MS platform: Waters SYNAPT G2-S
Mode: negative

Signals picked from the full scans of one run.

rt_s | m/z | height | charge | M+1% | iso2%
240 | 295.907 | 2.1e2 | - | - | -
240 | 488.808 | 1.4e2 | - | - | -
241 | 466.818 | 3.5e2 | - | - | -
241 | 276.899 | 3.4e2 | - | - | -
241 | 339.829 | 2.4e2 | - | - | -
241 | 346.893 | 2.4e2 | - | - | -
241 | 194.925 | 1.8e2 | - | - | -
241 | 307.893 | 1.7e2 | - | - | -
241 | 189.935 | 1.5e2 | - | - | -
241 | 207.920 | 1.2e2 | - | - | -
242 | 191.930 | 3.6e2 | - | - | -
242 | 147.892 | 2.4e2 | - | - | -
242 | 388.880 | 2.1e2 | - | - | -
242 | 408.793 | 1.9e2 | - | - | -
242 | 136.864 | 1.9e2 | - | - | -
242 | 436.817 | 1.6e2 | - | - | -
243 | 152.895 | 6.2e2 | - | - | -
243 | 188.950 | 4.4e2 | - | - | -
243 | 233.932 | 3.8e2 | - | - | -
243 | 325.189 | 3.0e2 | - | - | -
243 | 213.964 | 2.6e2 | - | - | -
243 | 297.903 | 2.4e2 | - | - | -
243 | 505.807 | 2.1e2 | - | - | -
243 | 296.819 | 1.7e2 | - | - | -
243 | 381.804 | 1.7e2 | - | - | -
243 | 148.941 | 1.7e2 | - | - | -
243 | 232.932 | 1.5e2 | - | - | -
245 | 206.922 | 2.4e2 | - | - | -
245 | 455.789 | 1.8e2 | - | - | -
245 | 241.900 | 1.7e2 | - | - | -
245 | 208.934 | 1.3e2 | - | - | -
246 | 263.872 | 4.6e2 | - | - | -
246 | 217.863 | 3.6e2 | - | - | -
246 | 304.911 | 3.6e2 | - | - | -
246 | 309.872 | 3.3e2 | - | - | -
246 | 333.209 | 2.8e2 | - | - | -
246 | 310.864 | 2.5e2 | - | - | -
246 | 96.971 | 2.3e2 | - | - | -
246 | 534.811 | 2.1e2 | - | - | -
247 | 134.865 | 5.1e2 | - | - | -
247 | 115.921 | 2.5e2 | - | - | -
247 | 335.899 | 1.8e2 | - | - | -
247 | 181.899 | 1.8e2 | - | - | -
247 | 396.840 | 1.8e2 | - | - | -
247 | 420.792 | 1.6e2 | - | - | -
248 | 420.847 | 4.0e2 | - | - | -
248 | 156.896 | 2.6e2 | - | - | -
248 | 476.815 | 2.0e2 | - | - | -
248 | 237.910 | 1.9e2 | - | - | -
248 | 476.784 | 1.9e2 | - | - | -
248 | 237.933 | 1.8e2 | - | - | -
248 | 229.878 | 1.4e2 | - | - | -
249 | 305.865 | 2.9e2 | - | - | -
249 | 161.895 | 2.3e2 | - | - | -
249 | 176.961 | 2.1e2 | - | - | -
249 | 470.797 | 1.5e2 | - | - | -
250 | 472.841 | 5.0e2 | - | - | -
250 | 394.895 | 3.0e2 | - | - | -
250 | 305.860 | 2.8e2 | - | - | -
250 | 404.849 | 2.6e2 | - | - | -
250 | 179.982 | 1.8e2 | - | - | -
251 | 308.864 | 4.6e2 | - | - | -
251 | 322.890 | 3.6e2 | - | - | -
251 | 408.821 | 2.7e2 | - | - | -
251 | 150.983 | 2.4e2 | - | - | -
251 | 334.863 | 2.3e2 | - | - | -
251 | 145.943 | 2.2e2 | - | - | -
251 | 316.872 | 2.1e2 | - | - | -
251 | 319.896 | 2.1e2 | - | - | -
251 | 447.813 | 1.9e2 | - | - | -
251 | 589.768 | 1.7e2 | - | - | -
252 | 183.915 | 2.1e2 | - | - | -
253 | 152.906 | 3.3e2 | - | - | -
253 | 248.902 | 2.9e2 | - | - | -
253 | 161.927 | 2.4e2 | - | - | -
253 | 311.836 | 2.1e2 | - | - | -
253 | 540.826 | 2.0e2 | - | - | -
253 | 297.902 | 1.9e2 | - | - | -
253 | 148.900 | 1.8e2 | - | - | -
253 | 78.959 | 1.8e2 | - | - | -
253 | 482.817 | 1.7e2 | - | - | -
253 | 335.866 | 1.7e2 | - | - | -
254 | 237.898 | 2.0e2 | - | - | -
254 | 350.832 | 1.9e2 | - | - | -
254 | 385.837 | 1.5e2 | - | - | -
255 | 207.977 | 5.4e2 | - | - | -
255 | 166.912 | 5.2e2 | - | - | -
255 | 437.816 | 3.8e2 | - | - | -
255 | 333.213 | 3.1e2 | - | - | -
255 | 186.932 | 3.0e2 | - | - | -
255 | 189.933 | 1.4e2 | - | - | -
255 | 304.868 | 1.3e2 | - | - | -
255 | 476.826 | 1.3e2 | - | - | -
256 | 333.894 | 2.6e2 | - | - | -
256 | 350.861 | 1.8e2 | - | - | -
256 | 193.909 | 1.4e2 | - | - | -
256 | 158.894 | 1.4e2 | - | - | -
257 | 318.894 | 2.5e2 | - | - | -
257 | 348.843 | 1.7e2 | - | - | -
257 | 326.844 | 1.6e2 | - | - | -
258 | 338.859 | 3.1e2 | - | - | -
258 | 261.851 | 2.6e2 | - | - | -
258 | 103.015 | 2.5e2 | - | - | -
259 | 112.986 | 6.4e2 | - | - | -
259 | 278.905 | 4.7e2 | - | - | -
259 | 466.819 | 4.4e2 | - | - | -
259 | 164.896 | 2.7e2 | - | - | -
259 | 184.919 | 1.9e2 | - | - | -
259 | 268.871 | 1.9e2 | - | - | -
259 | 203.940 | 1.2e2 | - | - | -
260 | 340.843 | 3.6e2 | - | - | -
260 | 276.897 | 2.8e2 | - | - | -
260 | 156.895 | 2.7e2 | - | - | -
260 | 157.933 | 2.4e2 | - | - | -
260 | 351.220 | 2.1e2 | - | - | -
261 | 210.951 | 7.5e2 | - | - | -
261 | 291.886 | 2.9e2 | - | - | -
261 | 129.976 | 2.5e2 | - | - | -
261 | 147.940 | 2.4e2 | - | - | -
261 | 472.844 | 2.3e2 | - | - | -
261 | 294.832 | 2.3e2 | - | - | -
261 | 322.894 | 2.1e2 | - | - | -
261 | 454.791 | 1.8e2 | - | - | -
261 | 378.922 | 1.3e2 | - | - | -
263 | 233.156 | 2.8e2 | - | - | -
263 | 297.906 | 2.5e2 | - | - | -
263 | 187.930 | 2.2e2 | - | - | -
263 | 339.831 | 1.5e2 | - | - | -
264 | 233.935 | 3.8e2 | - | - | -
264 | 356.834 | 2.6e2 | - | - | -
264 | 118.993 | 2.5e2 | - | - | -
264 | 182.898 | 2.0e2 | - | - | -
264 | 540.827 | 1.9e2 | - | - | -
264 | 123.946 | 9.7e1 | - | - | -
265 | 159.894 | 5.0e2 | - | - | -
265 | 278.908 | 4.0e2 | - | - | -
265 | 170.941 | 3.5e2 | - | - | -
265 | 521.788 | 3.1e2 | - | - | -
265 | 341.834 | 2.6e2 | - | - | -
265 | 346.897 | 2.3e2 | - | - | -
265 | 142.947 | 1.9e2 | - | - | -
265 | 350.858 | 1.7e2 | - | - | -
265 | 136.863 | 1.4e2 | - | - | -
265 | 104.928 | 1.4e2 | - | - | -
265 | 171.003 | 1.3e2 | - | - | -
265 | 406.818 | 1.2e2 | - | - | -
266 | 443.834 | 5.0e2 | - | - | -
266 | 241.883 | 3.9e2 | - | - | -
266 | 165.904 | 3.2e2 | - | - | -
266 | 305.878 | 2.3e2 | - | - | -
266 | 309.861 | 2.2e2 | - | - | -
266 | 455.794 | 1.7e2 | - | - | -
266 | 307.893 | 1.6e2 | - | - | -
266 | 288.940 | 1.1e2 | - | - | -
267 | 311.843 | 1.8e2 | - | - | -
268 | 188.934 | 5.2e2 | - | - | -
268 | 211.908 | 3.5e2 | - | - | -
268 | 342.823 | 3.1e2 | - | - | -
269 | 394.890 | 4.5e2 | - | - | -
269 | 310.862 | 4.0e2 | - | - | -
269 | 161.894 | 1.6e2 | - | - | -
270 | 198.937 | 6.2e2 | - | - | -
270 | 178.949 | 2.4e2 | - | - | -
270 | 456.867 | 2.4e2 | - | - | -
270 | 334.883 | 2.2e2 | - | - | -
270 | 195.906 | 1.9e2 | - | - | -
270 | 384.868 | 1.9e2 | - | - | -
270 | 482.808 | 1.2e2 | - | - | -
270 | 434.819 | 1.0e2 | - | - | -
271 | 242.947 | 4.4e2 | - | - | -
271 | 340.856 | 2.4e2 | - | - | -
271 | 238.915 | 2.3e2 | - | - | -
271 | 357.838 | 1.5e2 | - | - | -
271 | 197.894 | 1.3e2 | - | - | -
272 | 365.889 | 5.2e2 | - | - | -
272 | 212.917 | 4.9e2 | - | - | -
272 | 206.921 | 2.1e2 | - | - | -
272 | 333.214 | 2.0e2 | - | - | -
272 | 522.781 | 2.0e2 | - | - | -
273 | 241.885 | 5.2e2 | - | - | -
273 | 388.876 | 4.2e2 | - | - | -
273 | 323.902 | 3.9e2 | - | - | -
273 | 289.886 | 2.8e2 | - | - | -
273 | 334.874 | 2.6e2 | - | - | -
273 | 505.799 | 2.2e2 | - | - | -
273 | 129.976 | 2.2e2 | - | - | -
275 | 158.979 | 3.8e2 | - | - | -
275 | 191.926 | 2.1e2 | - | - | -
275 | 453.822 | 2.0e2 | - | - | -
275 | 339.204 | 1.9e2 | - | - | -
275 | 278.854 | 1.3e2 | - | - | -
276 | 326.907 | 5.5e2 | - | - | -
276 | 207.976 | 4.6e2 | - | - | -
276 | 196.925 | 3.1e2 | - | - | -
276 | 453.797 | 3.1e2 | - | - | -
276 | 420.845 | 3.1e2 | - | - | -
276 | 404.849 | 2.0e2 | - | - | -
276 | 138.021 | 1.7e2 | - | - | -
276 | 492.800 | 1.3e2 | - | - | -
276 | 158.893 | 1.2e2 | - | - | -
277 | 453.791 | 5.9e2 | - | - | -
277 | 241.890 | 4.1e2 | - | - | -
277 | 310.859 | 3.2e2 | - | - | -
277 | 205.935 | 2.0e2 | - | - | -
277 | 227.895 | 1.8e2 | - | - | -
278 | 144.944 | 3.7e2 | - | - | -
278 | 182.956 | 3.3e2 | - | - | -
278 | 217.862 | 3.2e2 | - | - | -
278 | 179.982 | 2.4e2 | - | - | -
278 | 229.876 | 2.0e2 | - | - | -
278 | 248.950 | 1.9e2 | - | - | -
278 | 475.808 | 1.7e2 | - | - | -
278 | 310.933 | 1.7e2 | - | - | -
278 | 179.936 | 1.5e2 | - | - | -
279 | 303.863 | 4.2e2 | - | - | -
279 | 521.780 | 4.1e2 | - | - | -
279 | 351.219 | 2.6e2 | - | - | -
279 | 523.785 | 2.0e2 | - | - | -
279 | 349.871 | 1.6e2 | - | - | -
280 | 437.814 | 3.1e2 | - | - | -
280 | 498.788 | 2.6e2 | - | - | -
280 | 115.921 | 2.4e2 | - | - | -
280 | 232.974 | 2.2e2 | - | - | -
280 | 276.901 | 2.1e2 | - | - | -
280 | 436.819 | 1.7e2 | - | - | -
280 | 248.902 | 1.6e2 | - | - | -
280 | 351.884 | 1.4e2 | - | - | -
281 | 375.848 | 5.2e2 | - | - | -
281 | 304.910 | 3.4e2 | - | - | -
281 | 476.780 | 2.5e2 | - | - | -
281 | 257.052 | 2.2e2 | - | - | -
281 | 540.829 | 1.9e2 | - | - | -
281 | 304.867 | 1.8e2 | - | - | -
282 | 225.898 | 2.4e2 | - | - | -
282 | 295.907 | 2.2e2 | - | - | -
282 | 161.927 | 1.9e2 | - | - | -
282 | 337.862 | 1.7e2 | - | - | -
282 | 496.794 | 1.4e2 | - | - | -
283 | 150.916 | 5.7e2 | - | - | -
283 | 184.951 | 3.3e2 | - | - | -
283 | 335.893 | 3.2e2 | - | - | -
283 | 233.948 | 2.8e2 | - | - | -
283 | 342.819 | 2.7e2 | - | - | -
283 | 326.845 | 2.4e2 | - | - | -
283 | 191.940 | 2.3e2 | - | - | -
283 | 248.960 | 2.2e2 | - | - | -
283 | 103.015 | 1.8e2 | - | - | -
283 | 178.922 | 1.6e2 | - | - | -
283 | 161.005 | 1.5e2 | - | - | -
284 | 180.915 | 4.0e2 | - | - | -
284 | 230.961 | 3.8e2 | - | - | -
284 | 340.860 | 2.8e2 | - | - | -
284 | 154.975 | 2.7e2 | - | - | -
284 | 290.893 | 2.6e2 | - | - | -
284 | 218.868 | 2.2e2 | - | - | -
284 | 237.929 | 1.8e2 | - | - | -
284 | 104.928 | 1.7e2 | - | - | -
284 | 145.943 | 1.7e2 | - | - | -
285 | 334.880 | 1.9e2 | - | - | -
285 | 534.810 | 1.8e2 | - | - | -
287 | 324.882 | 3.3e2 | - | - | -
287 | 388.873 | 2.8e2 | - | - | -
287 | 136.863 | 2.8e2 | - | - | -
287 | 505.810 | 2.4e2 | - | - | -
287 | 187.929 | 2.2e2 | - | - | -
287 | 212.915 | 1.7e2 | - | - | -
288 | 83.025 | 3.2e2 | - | - | -
288 | 241.913 | 2.1e2 | - | - | -
289 | 180.901 | 7.1e2 | - | - | -
289 | 408.830 | 4.0e2 | - | - | -
289 | 342.831 | 3.8e2 | - | - | -
289 | 315.201 | 2.6e2 | - | - | -
289 | 138.907 | 1.4e2 | - | - | -
289 | 232.928 | 1.2e2 | - | - | -
290 | 231.933 | 6.1e2 | - | - | -
290 | 189.958 | 4.4e2 | - | - | -
290 | 294.833 | 3.0e2 | - | - | -
290 | 303.867 | 2.8e2 | - | - | -
290 | 316.877 | 2.6e2 | - | - | -
290 | 143.939 | 2.6e2 | - | - | -
290 | 505.802 | 2.1e2 | - | - | -
290 | 392.854 | 1.7e2 | - | - | -
291 | 195.913 | 3.5e2 | - | - | -
291 | 340.851 | 3.4e2 | - | - | -
291 | 408.823 | 2.6e2 | - | - | -
291 | 218.869 | 2.4e2 | - | - | -
291 | 176.981 | 2.0e2 | - | - | -
292 | 241.883 | 3.7e2 | - | - | -
292 | 236.928 | 3.7e2 | - | - | -
292 | 147.939 | 2.6e2 | - | - | -
292 | 138.020 | 2.1e2 | - | - | -
293 | 144.960 | 4.0e2 | - | - | -
293 | 420.841 | 2.7e2 | - | - | -
293 | 160.893 | 2.6e2 | - | - | -
293 | 443.836 | 2.2e2 | - | - | -
293 | 498.775 | 1.7e2 | - | - | -
293 | 203.937 | 1.2e2 | - | - | -
294 | 196.894 | 3.7e2 | - | - | -
294 | 204.997 | 2.6e2 | - | - | -
294 | 237.903 | 2.6e2 | - | - | -
294 | 205.937 | 2.3e2 | - | - | -
294 | 392.861 | 1.1e2 | - | - | -
295 | 453.797 | 2.9e2 | - | - | -
295 | 278.903 | 2.7e2 | - | - | -
295 | 248.948 | 2.2e2 | - | - | -
295 | 180.912 | 2.1e2 | - | - | -
295 | 147.943 | 1.7e2 | - | - | -
295 | 268.874 | 1.3e2 | - | - | -
296 | 236.933 | 4.0e2 | - | - | -
296 | 196.922 | 3.5e2 | - | - | -
296 | 322.888 | 2.8e2 | - | - | -
296 | 394.890 | 2.5e2 | - | - | -
296 | 233.157 | 2.4e2 | - | - | -
296 | 334.882 | 2.2e2 | - | - | -
296 | 183.914 | 2.2e2 | - | - | -
296 | 350.834 | 1.9e2 | - | - | -
296 | 148.940 | 1.6e2 | - | - | -
297 | 498.789 | 2.7e2 | - | - | -
297 | 160.978 | 2.1e2 | - | - | -
297 | 476.816 | 1.9e2 | - | - | -
297 | 209.928 | 1.8e2 | - | - | -
298 | 162.894 | 3.6e2 | - | - | -
298 | 323.904 | 3.0e2 | - | - | -
298 | 334.870 | 2.0e2 | - | - | -
298 | 196.941 | 1.9e2 | - | - | -
298 | 158.893 | 1.7e2 | - | - | -
299 | 481.824 | 1.1e2 | - | - | -
300 | 188.948 | 2.6e2 | - | - | -
300 | 342.843 | 2.6e2 | - | - | -
300 | 316.871 | 2.1e2 | - | - | -
301 | 130.967 | 4.8e2 | - | - | -
301 | 308.864 | 4.5e2 | - | - | -
301 | 225.899 | 3.5e2 | - | - | -
301 | 189.932 | 2.7e2 | - | - | -
301 | 161.005 | 2.2e2 | - | - | -
301 | 392.851 | 2.2e2 | - | - | -
301 | 443.845 | 2.2e2 | - | - | -
301 | 420.852 | 2.0e2 | - | - | -
301 | 163.929 | 1.3e2 | - | - | -
302 | 339.833 | 2.7e2 | - | - | -
302 | 164.897 | 1.8e2 | - | - | -
302 | 234.916 | 1.6e2 | - | - | -
302 | 211.910 | 1.6e2 | - | - | -
302 | 492.774 | 1.6e2 | - | - | -
302 | 388.888 | 1.5e2 | - | - | -
302 | 433.876 | 1.3e2 | - | - | -
303 | 152.979 | 3.7e2 | - | - | -
303 | 310.861 | 3.1e2 | - | - | -
303 | 208.980 | 2.6e2 | - | - | -
303 | 482.796 | 2.4e2 | - | - | -
303 | 276.902 | 2.2e2 | - | - | -
303 | 248.964 | 2.1e2 | - | - | -
303 | 261.853 | 2.1e2 | - | - | -
303 | 357.840 | 1.8e2 | - | - | -
303 | 332.868 | 1.5e2 | - | - | -
304 | 191.937 | 5.1e2 | - | - | -
304 | 195.913 | 4.1e2 | - | - | -
304 | 285.910 | 3.4e2 | - | - | -
304 | 291.886 | 3.1e2 | - | - | -
304 | 152.905 | 2.3e2 | - | - | -
304 | 342.816 | 2.0e2 | - | - | -
306 | 198.939 | 4.2e2 | - | - | -
306 | 161.894 | 2.9e2 | - | - | -
306 | 233.156 | 2.8e2 | - | - | -
306 | 335.896 | 1.9e2 | - | - | -
306 | 410.871 | 1.3e2 | - | - | -
307 | 379.880 | 2.2e2 | - | - | -
307 | 186.931 | 2.1e2 | - | - | -
307 | 181.898 | 1.3e2 | - | - | -
307 | 152.918 | 1.1e2 | - | - | -
308 | 340.838 | 7.4e2 | - | - | -
308 | 466.821 | 3.4e2 | - | - | -
308 | 311.834 | 3.2e2 | - | - | -
308 | 192.930 | 2.7e2 | - | - | -
308 | 342.837 | 2.3e2 | - | - | -
308 | 118.994 | 1.7e2 | - | - | -
309 | 204.996 | 3.5e2 | - | - | -
309 | 207.977 | 3.3e2 | - | - | -
309 | 456.865 | 2.2e2 | - | - | -
309 | 195.910 | 2.1e2 | - | - | -
309 | 341.110 | 2.1e2 | - | - | -
309 | 248.903 | 1.9e2 | - | - | -
309 | 391.888 | 1.7e2 | - | - | -
310 | 166.911 | 4.8e2 | - | - | -
310 | 362.878 | 4.1e2 | - | - | -
310 | 334.882 | 4.0e2 | - | - | -
310 | 437.824 | 3.2e2 | - | - | -
310 | 344.868 | 2.7e2 | - | - | -
310 | 494.799 | 2.7e2 | - | - | -
310 | 236.927 | 1.9e2 | - | - | -
310 | 340.856 | 1.6e2 | - | - | -
310 | 160.977 | 1.4e2 | - | - | -
310 | 424.819 | 1.3e2 | - | - | -
311 | 242.944 | 4.3e2 | - | - | -
311 | 241.885 | 3.8e2 | - | - | -
311 | 118.967 | 2.9e2 | - | - | -
311 | 263.865 | 2.6e2 | - | - | -
311 | 184.936 | 2.0e2 | - | - | -
312 | 99.928 | 2.5e2 | - | - | -
312 | 310.856 | 1.7e2 | - | - | -
